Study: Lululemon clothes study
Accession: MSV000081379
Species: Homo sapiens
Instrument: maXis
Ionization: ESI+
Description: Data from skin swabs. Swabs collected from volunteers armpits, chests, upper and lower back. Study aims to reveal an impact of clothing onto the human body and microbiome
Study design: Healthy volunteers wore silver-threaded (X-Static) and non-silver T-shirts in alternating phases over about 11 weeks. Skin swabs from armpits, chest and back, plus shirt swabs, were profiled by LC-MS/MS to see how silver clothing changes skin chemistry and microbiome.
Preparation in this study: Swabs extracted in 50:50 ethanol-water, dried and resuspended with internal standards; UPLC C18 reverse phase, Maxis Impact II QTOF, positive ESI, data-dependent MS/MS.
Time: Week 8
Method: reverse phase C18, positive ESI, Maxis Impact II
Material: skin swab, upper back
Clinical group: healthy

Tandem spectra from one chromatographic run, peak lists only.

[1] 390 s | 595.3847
Ion m/z & norm. int. \\
149.056 & 17 \\
173.120 & 16 \\
198.132 & 17 \\
322.945 & 14 \\
376.211 & 17 \\
433.313 & 16 \\
517.366 & 28 \\
593.352 & 31 \\
593.390 & 14 \\
595.379 & 100 \\

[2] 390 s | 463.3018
Ion m/z & norm. int. \\
191.178 & 12 \\
230.046 & 14 \\
285.255 & 13 \\
315.098 & 12 \\
407.344 & 13 \\
429.297 & 14 \\
448.363 & 14 \\
457.362 & 15 \\
461.279 & 51 \\
463.302 & 100 \\

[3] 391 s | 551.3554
Ion m/z & norm. int. \\
101.059 & 15 \\
147.100 & 13 \\
279.159 & 13 \\
287.195 & 13 \\
330.218 & 15 \\
367.249 & 16 \\
374.212 & 15 \\
397.275 & 13 \\
549.303 & 16 \\
551.349 & 100 \\

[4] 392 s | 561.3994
Ion m/z & norm. int. \\
177.178 & 6 \\
218.126 & 6 \\
267.156 & 6 \\
303.252 & 5 \\
541.365 & 7 \\
542.283 & 6 \\
558.323 & 6 \\
559.314 & 6 \\
559.469 & 5 \\
561.394 & 100 \\

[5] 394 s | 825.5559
Ion m/z & norm. int. \\
108.090 & 10 \\
205.017 & 9 \\
315.180 & 10 \\
457.225 & 12 \\
468.205 & 9 \\
471.339 & 9 \\
526.201 & 9 \\
642.433 & 9 \\
823.514 & 10 \\
825.552 & 100 \\

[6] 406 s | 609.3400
Ion m/z & norm. int. \\
133.089 & 12 \\
295.069 & 10 \\
509.397 & 12 \\
510.408 & 12 \\
531.388 & 100 \\
532.391 & 24 \\
607.129 & 11 \\
607.325 & 24 \\
607.390 & 15 \\
609.333 & 22 \\

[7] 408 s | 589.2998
Ion m/z & norm. int. \\
265.104 & 8 \\
278.162 & 6 \\
291.222 & 7 \\
298.282 & 7 \\
469.340 & 12 \\
509.400 & 8 \\
587.336 & 7 \\
587.388 & 13 \\
587.717 & 8 \\
589.297 & 100 \\

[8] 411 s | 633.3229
Ion m/z & norm. int. \\
103.075 & 6 \\
128.148 & 6 \\
131.087 & 6 \\
219.142 & 6 \\
342.242 & 6 \\
513.373 & 12 \\
553.430 & 6 \\
631.389 & 6 \\
631.421 & 9 \\
633.324 & 100 \\

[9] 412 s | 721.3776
Ion m/z & norm. int. \\
230.050 & 5 \\
239.105 & 5 \\
281.231 & 5 \\
309.101 & 5 \\
411.230 & 5 \\
442.147 & 5 \\
477.282 & 5 \\
601.431 & 16 \\
602.431 & 12 \\
721.379 & 100 \\

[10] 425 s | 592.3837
Ion m/z & norm. int. \\
89.061 & 20 \\
239.140 & 17 \\
333.180 & 19 \\
352.747 & 19 \\
377.259 & 18 \\
477.284 & 16 \\
589.432 & 88 \\
589.906 & 19 \\
590.435 & 41 \\
592.384 & 100 \\

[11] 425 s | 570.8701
Ion m/z & norm. int. \\
141.177 & 11 \\
243.151 & 10 \\
283.179 & 14 \\
384.287 & 10 \\
459.796 & 10 \\
532.840 & 10 \\
560.378 & 11 \\
567.887 & 10 \\
568.396 & 13 \\
570.869 & 100 \\

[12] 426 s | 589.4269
Ion m/z & norm. int. \\
141.094 & 19 \\
180.155 & 19 \\
183.151 & 25 \\
265.131 & 18 \\
323.287 & 22 \\
468.290 & 16 \\
504.326 & 16 \\
553.338 & 16 \\
587.424 & 18 \\
589.435 & 100 \\

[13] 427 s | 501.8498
Ion m/z & norm. int. \\
89.061 & 100 \\
133.088 & 50 \\
135.084 & 39 \\
227.126 & 51 \\
254.145 & 46 \\
308.222 & 37 \\
329.305 & 49 \\
333.191 & 50 \\
395.224 & 82 \\
421.242 & 41 \\

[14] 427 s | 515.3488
Ion m/z & norm. int. \\
96.054 & 70 \\
161.123 & 90 \\
225.988 & 70 \\
251.077 & 70 \\
289.164 & 74 \\
333.183 & 84 \\
377.202 & 70 \\
435.367 & 88 \\
513.366 & 78 \\
515.351 & 100 \\

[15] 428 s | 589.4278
Ion m/z & norm. int. \\
109.068 & 11 \\
122.073 & 12 \\
157.121 & 11 \\
291.149 & 11 \\
293.239 & 11 \\
352.215 & 14 \\
479.404 & 11 \\
511.340 & 12 \\
570.487 & 11 \\
589.430 & 100 \\

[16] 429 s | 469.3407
Ion m/z & norm. int. \\
89.062 & 51 \\
133.086 & 77 \\
135.105 & 49 \\
177.113 & 51 \\
195.123 & 42 \\
255.233 & 38 \\
283.176 & 37 \\
377.219 & 34 \\
391.338 & 100 \\
392.348 & 53 \\

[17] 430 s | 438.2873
Ion m/z & norm. int. \\
113.140 & 20 \\
133.088 & 48 \\
177.111 & 27 \\
199.098 & 19 \\
201.166 & 18 \\
210.116 & 25 \\
259.176 & 18 \\
333.190 & 29 \\
427.250 & 21 \\
438.289 & 100 \\

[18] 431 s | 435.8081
Ion m/z & norm. int. \\
84.089 & 38 \\
89.059 & 57 \\
99.113 & 50 \\
133.085 & 100 \\
240.119 & 34 \\
254.147 & 38 \\
271.137 & 36 \\
285.273 & 34 \\
329.683 & 39 \\
377.212 & 58 \\

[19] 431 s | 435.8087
Ion m/z & norm. int. \\
81.069 & 43 \\
87.051 & 44 \\
87.105 & 43 \\
89.061 & 48 \\
133.086 & 79 \\
177.112 & 100 \\
217.103 & 47 \\
271.268 & 48 \\
284.769 & 48 \\
330.190 & 44 \\

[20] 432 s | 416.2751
Ion m/z & norm. int. \\
113.057 & 13 \\
133.087 & 20 \\
177.115 & 13 \\
178.095 & 13 \\
188.110 & 12 \\
228.151 & 17 \\
376.208 & 14 \\
387.246 & 15 \\
414.337 & 17 \\
416.275 & 100 \\

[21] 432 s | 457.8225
Ion m/z & norm. int. \\
135.122 & 100 \\
137.127 & 79 \\
171.111 & 67 \\
172.034 & 63 \\
227.177 & 74 \\
228.186 & 77 \\
259.005 & 63 \\
321.209 & 72 \\
335.214 & 74 \\
339.299 & 63 \\

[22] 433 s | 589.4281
Ion m/z & norm. int. \\
148.074 & 5 \\
184.885 & 5 \\
210.044 & 5 \\
249.190 & 5 \\
277.178 & 7 \\
285.162 & 5 \\
356.199 & 5 \\
515.278 & 5 \\
586.357 & 7 \\
589.431 & 100 \\

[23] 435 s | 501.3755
Ion m/z & norm. int. \\
177.110 & 6 \\
209.119 & 6 \\
367.174 & 5 \\
459.056 & 7 \\
466.162 & 5 \\
476.230 & 5 \\
481.097 & 7 \\
499.337 & 7 \\
499.400 & 4 \\
501.378 & 100 \\

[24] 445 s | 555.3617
Ion m/z & norm. int. \\
177.113 & 27 \\
211.246 & 17 \\
232.139 & 19 \\
321.077 & 17 \\
355.076 & 18 \\
390.990 & 16 \\
403.324 & 16 \\
537.429 & 27 \\
538.373 & 15 \\
555.361 & 100 \\

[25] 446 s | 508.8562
Ion m/z & norm. int. \\
89.062 & 38 \\
133.085 & 100 \\
134.094 & 31 \\
177.111 & 95 \\
276.157 & 30 \\
377.214 & 31 \\
395.223 & 48 \\
443.303 & 34 \\
481.259 & 38 \\
500.343 & 70 \\

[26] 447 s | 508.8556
Ion m/z & norm. int. \\
133.088 & 92 \\
211.252 & 48 \\
287.180 & 55 \\
299.303 & 79 \\
388.812 & 55 \\
395.228 & 100 \\
395.726 & 53 \\
493.409 & 71 \\
494.407 & 56 \\
500.347 & 57 \\

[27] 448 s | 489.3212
Ion m/z & norm. int. \\
85.100 & 13 \\
133.089 & 25 \\
142.936 & 12 \\
159.109 & 14 \\
233.129 & 12 \\
287.163 & 14 \\
315.230 & 15 \\
373.717 & 15 \\
456.325 & 14 \\
489.321 & 100 \\

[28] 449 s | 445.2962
Ion m/z & norm. int. \\
89.059 & 14 \\
90.065 & 12 \\
99.119 & 12 \\
133.089 & 15 \\
134.089 & 15 \\
177.109 & 12 \\
329.187 & 19 \\
343.332 & 11 \\
443.312 & 14 \\
445.297 & 100 \\

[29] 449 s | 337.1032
Ion m/z & norm. int. \\
191.022 & 20 \\
223.105 & 22 \\
257.249 & 24 \\
335.243 & 18 \\
337.105 & 100 \\

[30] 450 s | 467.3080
Ion m/z & norm. int. \\
99.063 & 13 \\
127.145 & 14 \\
133.085 & 14 \\
177.086 & 13 \\
315.237 & 13 \\
351.706 & 13 \\
449.371 & 12 \\
450.384 & 15 \\
456.810 & 14 \\
467.311 & 100 \\
